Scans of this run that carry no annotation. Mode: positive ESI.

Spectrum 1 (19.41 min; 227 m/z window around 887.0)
mz,intensity
71.0857,49
73.0469,56
81.0774,79
83.0932,56
91.0627,94
95.0900,99
97.1047,40
109.1014,68
123.0919,54
124.9378,41
128.9537,95
149.0712,47
164.9209,48
164.9304,47
167.0558,64
167.9800,100
184.0737,96
225.0433,39
239.0954,46
249.1578,46
299.0622,42
762.5031,39

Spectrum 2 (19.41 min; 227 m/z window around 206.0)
mz,intensity
53.0390,6
55.0546,19
57.0702,5
59.0494,7
62.9820,21
65.0388,5
67.0544,5
78.9992,31
79.0591,7
81.0773,6
83.0931,10
91.0595,7
95.0535,11
95.0899,4
98.9876,14
100.1155,100
101.1178,6
107.0505,15
111.0206,5
149.0235,5
149.0599,5
181.0861,5

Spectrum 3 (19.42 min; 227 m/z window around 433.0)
mz,intensity
55.0546,100
57.0702,15
62.9820,7
67.0544,11
69.0700,8
81.0773,10
82.0726,11
83.0567,11
83.0931,32
95.0900,9
98.9876,41
100.0792,11
100.1156,87
107.0505,25
111.0441,14
149.0599,11
163.1119,7
167.0704,8
182.1542,18
210.1490,24
227.1755,12
343.3071,10

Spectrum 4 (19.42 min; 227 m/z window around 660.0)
mz,intensity
55.0546,30
57.0702,34
67.0544,19
69.0700,22
70.0653,8
71.0856,17
81.0773,23
83.0931,29
85.1080,8
95.0899,27
97.1046,8
100.1155,100
107.0505,11
109.1013,12
111.0442,13
128.0707,12
182.1541,48
209.1650,22
210.1490,32
553.4595,12
577.5192,82
578.5226,31

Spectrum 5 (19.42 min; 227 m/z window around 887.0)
mz,intensity
71.0857,45
73.0469,56
81.0774,68
83.0932,49
91.0626,90
95.0900,87
97.1046,38
109.1014,59
123.0919,52
124.9377,40
128.9537,100
149.0712,43
164.9210,48
164.9305,46
167.0557,64
167.9800,99
184.0737,86
225.0433,39
239.0953,48
249.1577,40
299.0620,45
762.5030,47

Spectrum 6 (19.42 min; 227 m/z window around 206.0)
mz,intensity
53.0390,6
55.0546,19
57.0702,6
59.0495,7
62.9820,20
65.0388,5
67.0544,5
78.9992,29
79.0591,6
81.0773,5
83.0931,11
91.0595,7
95.0535,10
98.9876,16
100.0792,5
100.1156,100
101.1179,7
107.0505,15
111.0206,4
149.0236,5
149.0599,5
181.0860,6

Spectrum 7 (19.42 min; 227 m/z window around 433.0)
mz,intensity
55.0546,100
57.0702,16
62.9820,7
67.0544,9
69.0700,7
81.0773,11
82.0726,11
83.0567,10
83.0931,29
95.0899,8
98.9876,37
100.0792,11
100.1156,85
105.0712,7
107.0505,23
111.0442,15
149.0599,11
167.0705,8
182.1541,18
210.1490,25
227.1755,12
343.3070,10

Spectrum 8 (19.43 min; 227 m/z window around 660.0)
mz,intensity
55.0546,30
57.0702,35
67.0544,18
69.0700,21
71.0856,16
81.0773,22
83.0931,28
85.1080,7
95.0899,24
97.1046,8
100.1156,100
107.0505,12
109.1013,10
111.0442,13
128.0707,11
139.0867,8
182.1541,49
209.1651,20
210.1490,31
553.4596,12
577.5193,66
578.5228,26

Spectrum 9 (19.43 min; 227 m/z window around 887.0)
mz,intensity
71.0857,45
73.0469,62
81.0774,69
83.0932,49
91.0627,97
95.0900,84
97.1047,36
109.1014,63
123.0919,51
124.9377,35
128.9537,100
149.0712,42
164.9209,47
164.9304,42
167.0557,67
167.9800,96
184.0737,85
225.0433,41
239.0953,52
249.1577,37
299.0621,47
762.5031,41

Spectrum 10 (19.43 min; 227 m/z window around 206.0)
mz,intensity
53.0390,6
55.0546,20
57.0702,5
59.0495,7
62.9820,21
65.0389,5
67.0545,5
78.9993,28
79.0591,6
81.0774,6
83.0932,10
91.0596,7
95.0536,13
95.0900,5
98.9877,14
100.1156,100
101.1179,7
107.0505,16
111.0207,5
149.0237,5
149.0600,5
181.0862,6

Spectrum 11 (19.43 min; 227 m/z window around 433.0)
mz,intensity
55.0546,100
57.0702,15
62.9820,7
67.0544,8
69.0701,7
71.0857,6
81.0774,9
82.0727,11
83.0568,9
83.0932,29
95.0900,7
98.9877,35
100.0793,10
100.1156,77
107.0505,21
111.0442,14
149.0600,11
167.0705,6
182.1543,17
210.1492,19
227.1756,9
343.3071,9

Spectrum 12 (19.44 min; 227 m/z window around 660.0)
mz,intensity
55.0546,29
57.0702,33
67.0544,18
69.0701,23
71.0857,17
81.0774,24
83.0932,30
85.1080,8
95.0900,26
97.1046,8
100.1156,100
107.0505,11
109.1013,11
111.0442,12
128.0708,13
182.1543,51
209.1652,21
210.1492,32
553.4598,14
577.5197,83
578.5230,33
647.4591,9

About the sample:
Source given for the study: Air samples (PM2.5)
Mass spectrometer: Q Exactive HF-X
Preparation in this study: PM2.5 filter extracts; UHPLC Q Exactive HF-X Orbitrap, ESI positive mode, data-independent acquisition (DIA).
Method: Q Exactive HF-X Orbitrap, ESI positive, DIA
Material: PM2.5 air sample
Setting: ambient air, Maldives
Data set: MCOH LC-Orbitrap HRMS ESI+ POC Dataset
